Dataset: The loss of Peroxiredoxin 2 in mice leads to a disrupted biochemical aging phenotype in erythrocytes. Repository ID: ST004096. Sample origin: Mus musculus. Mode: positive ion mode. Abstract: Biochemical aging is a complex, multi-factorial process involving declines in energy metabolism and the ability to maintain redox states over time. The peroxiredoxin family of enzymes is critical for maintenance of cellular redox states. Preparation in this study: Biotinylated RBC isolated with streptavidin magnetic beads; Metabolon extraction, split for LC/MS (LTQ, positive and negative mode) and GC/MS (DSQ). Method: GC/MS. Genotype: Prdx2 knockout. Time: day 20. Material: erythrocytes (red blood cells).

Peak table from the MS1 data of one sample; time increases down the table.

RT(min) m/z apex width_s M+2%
4.86 53.1 1.2e5 1 -
4.86 97.1 8.8e4 1 -
4.86 98.1 6.7e4 1 -
4.87 131.3 8.3e4 1 -
4.88 72.0 2.8e5 4 -
4.88 206.5 1.8e5 2 -
4.89 142.2 1.7e5 2 -
4.89 116.2 1.5e5 1 -
4.89 87.1 1.1e5 1 -
4.89 56.1 3.1e5 1 -
4.89 203.5 1.4e5 2 -
4.89 101.0 1.4e5 1 -
4.89 71.2 1.4e5 1 -
4.89 128.9 8.5e4 2 -
4.89 84.2 8.3e4 1 -
4.89 202.8 6.7e4 2 -
4.90 96.2 7.1e4 3 -
4.90 167.1 2.7e5 1 10
4.90 281.1 1.7e5 5 -
4.90 267.1 1.3e5 3 -
4.90 55.1 1.2e5 2 -
4.90 194.3 7.0e4 1 -
4.92 282.2 8.9e4 1 -
4.92 145.8 8.1e4 1 -
4.92 205.2 7.7e4 1 -
4.92 190.8 7.4e4 3 -
4.92 204.2 1.9e5 1 -
4.92 176.1 1.2e5 1 -
4.92 225.2 8.4e4 2 -
4.92 101.0 1.7e5 2 -
4.92 131.1 8.5e4 2 -
4.93 66.1 1.3e5 2 -
4.93 120.0 1.0e5 7 -
4.94 100.0 1.4e5 2 -
4.94 205.5 7.8e4 2 -
4.95 115.1 8.4e4 2 -
4.95 132.7 6.6e4 2 -
4.97 188.6 6.9e4 1 -
4.97 187.8 8.8e4 2 -
4.98 146.4 1.3e5 3 -
